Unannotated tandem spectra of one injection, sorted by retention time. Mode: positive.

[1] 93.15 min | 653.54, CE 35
60-100%: 635.87
5-25%: 390.25; 401.17; 471.59; 575.51; 600.71; 604.38; 649.50

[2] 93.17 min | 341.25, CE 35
60-100%: 323.28
5-25%: 151.07; 169.05; 245.20; 295.27; 299.15; 305.51
0-5%: 121.25; 133.08; 135.04; 142.95; 146.98; 159.16; 167.14; 172.78; 182.92; 185.11; 188.86; 193.05; 236.98; 247.49; 255.13; 279.20; 300.37

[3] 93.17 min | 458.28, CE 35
60-100%: 174.88; 441.55
25-60%: 272.38; 439.33; 440.20
5-25%: 275.82; 315.37; 381.03; 409.41

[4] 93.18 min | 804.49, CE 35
60-100%: 621.66; 690.18
25-60%: 373.66; 551.75; 632.38; 683.46; 786.06; 787.34
5-25%: 264.85; 478.60

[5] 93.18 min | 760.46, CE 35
60-100%: 743.29
25-60%: 373.41
5-25%: 305.13; 327.18; 445.33; 611.36; 636.79; 706.13; 713.92; 721.76
0-5%: 742.54

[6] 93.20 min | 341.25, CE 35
60-100%: 323.32
5-25%: 169.14
0-5%: 116.92; 123.17; 134.95; 141.11; 142.97; 151.05; 155.26; 172.56; 173.26; 174.74; 178.98; 183.01; 189.25; 201.21; 205.35; 210.94; 220.71; 223.14; 247.10; 255.39; 281.23; 290.93; 305.32; 317.68; 325.37; 340.99

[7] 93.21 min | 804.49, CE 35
60-100%: 787.45
25-60%: 268.75; 373.31; 788.12
5-25%: 309.07; 343.28; 353.06; 399.11; 485.40; 486.42; 567.20; 577.21; 683.77; 691.04; 743.51

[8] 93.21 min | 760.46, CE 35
60-100%: 743.38
5-25%: 327.26; 352.24; 639.52; 760.17

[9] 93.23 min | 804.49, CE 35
60-100%: 787.35
25-60%: 683.21; 773.30
5-25%: 300.01; 638.82; 695.95; 804.56

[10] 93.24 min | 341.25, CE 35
60-100%: 325.29
5-25%: 145.28; 175.15; 273.08; 300.88; 307.40; 323.43
0-5%: 120.73; 137.42; 185.22; 222.99; 326.08

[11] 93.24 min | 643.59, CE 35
60-100%: 310.34; 402.21; 491.57
25-60%: 292.24; 338.53; 392.53; 493.40; 552.38; 594.40
5-25%: 341.21

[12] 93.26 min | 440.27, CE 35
60-100%: 281.43; 404.86; 422.30
25-60%: 169.14; 179.17; 235.28; 295.17; 381.01; 386.93; 406.07
5-25%: 131.22; 159.08; 177.03; 188.88; 232.09; 233.32; 245.17; 261.10; 278.14; 337.52

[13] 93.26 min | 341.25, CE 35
60-100%: 325.31
5-25%: 159.09; 297.60; 307.13; 312.09
0-5%: 109.03; 117.09; 148.73; 163.10; 164.99; 166.74; 175.00; 206.96; 227.02; 231.18; 235.51; 247.50; 249.39; 257.20; 269.09; 271.11; 272.58; 279.93; 300.29; 315.09; 323.23

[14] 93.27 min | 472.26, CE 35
60-100%: 398.44; 403.29; 412.35; 454.55
25-60%: 362.15; 372.38
5-25%: 266.38; 409.03; 423.40

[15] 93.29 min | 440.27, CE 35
60-100%: 299.85; 386.96; 422.02; 422.71
25-60%: 136.31; 205.39; 218.65; 277.18; 353.47; 394.62; 399.31; 403.93; 404.71; 421.14
5-25%: 137.07; 147.31; 196.56; 201.18; 227.37; 250.47; 263.09; 281.58; 296.99; 323.64; 335.11; 371.02; 396.24; 412.31

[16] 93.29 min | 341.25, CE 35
60-100%: 325.37
25-60%: 210.70; 301.17
5-25%: 96.99; 161.86; 191.30; 247.14; 307.39
0-5%: 213.41

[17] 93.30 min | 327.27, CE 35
60-100%: 310.31
5-25%: 179.89; 250.11; 293.06; 297.35
0-5%: 97.04; 98.07; 114.86; 227.15; 278.51

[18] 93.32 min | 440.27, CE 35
60-100%: 368.41; 422.35
25-60%: 391.44
5-25%: 143.12; 183.38; 195.30; 211.43; 260.32; 267.13; 281.14; 287.23; 312.39; 356.23; 358.12; 369.02; 370.62; 389.88; 404.55; 409.06
0-5%: 166.91; 357.35; 417.13; 419.17

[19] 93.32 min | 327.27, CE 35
60-100%: 310.35
5-25%: 111.00; 142.86; 222.65; 268.34; 279.25; 281.98; 297.12
0-5%: 97.90; 109.32; 130.05; 141.20; 154.10; 165.18; 180.15; 200.08; 202.74; 213.47; 214.31; 222.04; 232.01; 250.26; 292.19; 311.22

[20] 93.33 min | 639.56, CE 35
60-100%: 389.41; 399.45

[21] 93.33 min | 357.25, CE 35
60-100%: 339.33
5-25%: 161.02; 207.32; 227.14; 257.48; 262.51; 263.37; 303.15
0-5%: 186.94; 213.17; 215.14; 245.15; 260.94; 289.24; 293.51; 297.47; 311.17; 327.13; 329.91

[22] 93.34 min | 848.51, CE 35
60-100%: 344.66; 831.36
25-60%: 465.47; 505.47; 801.57
5-25%: 373.09; 733.77

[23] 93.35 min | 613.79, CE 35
60-100%: 207.14; 251.86; 315.22; 568.21
25-60%: 177.88; 489.17; 508.95; 584.82
5-25%: 217.05; 465.43

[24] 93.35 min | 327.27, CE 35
60-100%: 310.18
25-60%: 282.77
5-25%: 131.53; 145.84; 152.89; 154.91; 155.98; 214.00; 250.28; 279.49; 282.13; 292.37; 297.21; 311.07

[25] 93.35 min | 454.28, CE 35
60-100%: 230.87; 277.49; 362.54; 395.38; 408.27
25-60%: 147.09; 221.23; 223.17; 233.27; 268.98; 287.31; 294.70; 324.65; 327.38; 339.26; 400.66; 401.37; 413.14; 436.48
5-25%: 134.97; 159.00; 216.80; 237.07; 267.23; 281.41; 335.37; 437.32; 438.86

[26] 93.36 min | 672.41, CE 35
60-100%: 655.22
25-60%: 551.51; 562.16
5-25%: 265.23; 311.57; 445.23; 550.50; 604.80; 635.74; 653.40; 654.20
0-5%: 251.11; 612.46; 631.49

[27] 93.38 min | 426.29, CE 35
60-100%: 408.12
25-60%: 339.52; 391.06
5-25%: 145.02; 165.06; 200.10; 252.49; 291.44; 324.12; 341.10; 355.07; 357.38; 360.72; 382.52; 384.66; 385.44; 398.34; 409.05; 411.01
0-5%: 132.97; 301.99

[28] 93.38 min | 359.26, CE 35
60-100%: 341.35
25-60%: 251.28
5-25%: 233.30; 247.27; 265.22
0-5%: 133.15; 135.29; 151.24; 163.11; 168.99; 183.05; 207.31; 239.20; 253.14; 281.52; 313.38; 315.51; 323.31; 348.58

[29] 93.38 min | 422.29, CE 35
60-100%: 265.26; 337.46; 354.96; 383.53; 387.04; 404.33; 405.07
25-60%: 155.04; 159.27; 161.13; 171.09; 175.11; 211.33; 221.21; 224.96; 307.23; 311.50; 325.20; 372.84; 376.35; 381.45; 393.46
5-25%: 149.17; 168.90; 239.29; 269.12; 271.11; 285.09

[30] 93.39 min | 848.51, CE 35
60-100%: 830.33
25-60%: 479.22; 623.42; 831.33

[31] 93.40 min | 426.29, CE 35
60-100%: 408.10
25-60%: 281.11; 301.36; 342.26
5-25%: 230.94; 237.45; 372.88; 391.33

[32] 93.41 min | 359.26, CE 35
60-100%: 341.37
25-60%: 251.31
5-25%: 173.04; 265.27; 315.23
0-5%: 189.26; 191.13; 243.22; 247.41; 253.36; 281.95; 303.04; 310.00; 323.24; 342.59; 350.32

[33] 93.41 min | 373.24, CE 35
60-100%: 355.37
5-25%: 119.18; 161.18; 229.07; 261.48; 265.42; 279.31; 281.20; 337.27; 341.37; 342.17; 354.69
0-5%: 106.86; 141.22; 167.06; 223.16; 339.30

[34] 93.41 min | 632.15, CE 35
60-100%: 327.22
25-60%: 440.06; 579.06; 595.09; 596.53
5-25%: 595.83; 597.14

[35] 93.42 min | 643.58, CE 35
60-100%: 590.21; 608.63; 612.02
25-60%: 461.31; 508.25; 594.00
5-25%: 298.25

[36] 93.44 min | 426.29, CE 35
60-100%: 408.41
5-25%: 147.08; 167.34; 174.71; 221.29; 254.20; 291.89; 338.59; 339.23; 394.94; 406.61
0-5%: 316.08

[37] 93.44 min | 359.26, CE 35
60-100%: 341.36
25-60%: 251.27; 265.37
5-25%: 247.25; 267.41
0-5%: 121.06; 137.26; 139.12; 159.00; 172.84; 233.25; 283.00; 299.03; 310.98; 315.33; 328.21; 342.40

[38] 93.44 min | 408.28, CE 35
60-100%: 372.29
25-60%: 130.90; 184.15; 213.14; 273.27; 288.89; 306.45; 390.33
5-25%: 220.99; 321.21; 323.19; 341.27; 377.06; 388.49

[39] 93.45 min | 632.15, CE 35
60-100%: 239.07; 298.63; 578.86; 581.41
25-60%: 357.47; 404.75; 583.32; 595.79; 613.61; 615.31
5-25%: 323.52; 406.09; 420.18; 596.78

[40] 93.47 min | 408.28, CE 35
60-100%: 203.06; 390.17; 391.32
25-60%: 172.75; 257.20; 286.46; 320.09; 343.47; 355.21; 359.20; 367.01
5-25%: 127.04; 177.05; 196.10; 291.60; 292.25; 322.20; 338.88

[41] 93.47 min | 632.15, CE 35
60-100%: 564.41; 596.65; 614.23
25-60%: 579.29
5-25%: 615.85

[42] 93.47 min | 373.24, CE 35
60-100%: 355.24
25-60%: 259.25
5-25%: 115.04; 139.21; 172.64; 243.10; 257.13; 279.20; 297.30; 323.40; 337.32; 338.18; 339.61; 345.41
0-5%: 239.42; 283.38

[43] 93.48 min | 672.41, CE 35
60-100%: 655.42
5-25%: 213.07; 227.07; 313.03; 322.77; 372.84; 551.30; 569.77; 625.73; 653.95
0-5%: 373.48; 427.57; 611.38; 623.11

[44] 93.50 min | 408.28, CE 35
60-100%: 315.31; 362.46; 390.70
25-60%: 358.83; 363.32
5-25%: 199.20; 323.46; 338.26; 341.09; 372.92

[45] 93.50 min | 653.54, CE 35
60-100%: 635.48
25-60%: 437.25
5-25%: 228.99; 389.39; 401.70; 431.68; 461.37; 608.78

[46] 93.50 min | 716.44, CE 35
60-100%: 699.28
25-60%: 595.52
5-25%: 298.98; 329.11; 401.01; 419.39; 423.42; 475.46; 481.41; 506.92; 611.11
0-5%: 264.53; 266.42; 373.30; 697.83

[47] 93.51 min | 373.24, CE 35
60-100%: 355.27
5-25%: 133.13; 147.02; 174.83; 243.22; 259.32; 281.17; 327.40; 354.56
0-5%: 182.85; 211.09; 213.18; 227.05; 279.27; 336.55

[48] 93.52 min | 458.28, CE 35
60-100%: 409.11; 440.19
25-60%: 184.97; 441.19
5-25%: 133.05; 207.38; 253.36; 381.10; 412.54

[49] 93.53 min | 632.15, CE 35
60-100%: 580.00; 597.45; 602.07
25-60%: 207.17; 578.64; 632.14
5-25%: 217.17; 250.23; 264.52; 341.34; 516.32; 547.23; 567.68; 582.92

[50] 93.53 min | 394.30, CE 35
60-100%: 377.03
25-60%: 177.06; 290.30; 376.14

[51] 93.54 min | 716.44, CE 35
60-100%: 699.41
5-25%: 265.27; 330.41; 414.22; 416.97; 506.07; 551.17; 595.06; 662.26
0-5%: 297.36; 339.46; 373.50; 405.41; 435.67; 445.15; 460.42; 462.61; 488.96; 505.34; 508.33; 573.63; 586.86; 610.97; 672.62; 680.42; 682.73; 697.59; 702.73

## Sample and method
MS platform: LTQ-FT (Thermo Fisher Scientific)
Run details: blank injection
Project: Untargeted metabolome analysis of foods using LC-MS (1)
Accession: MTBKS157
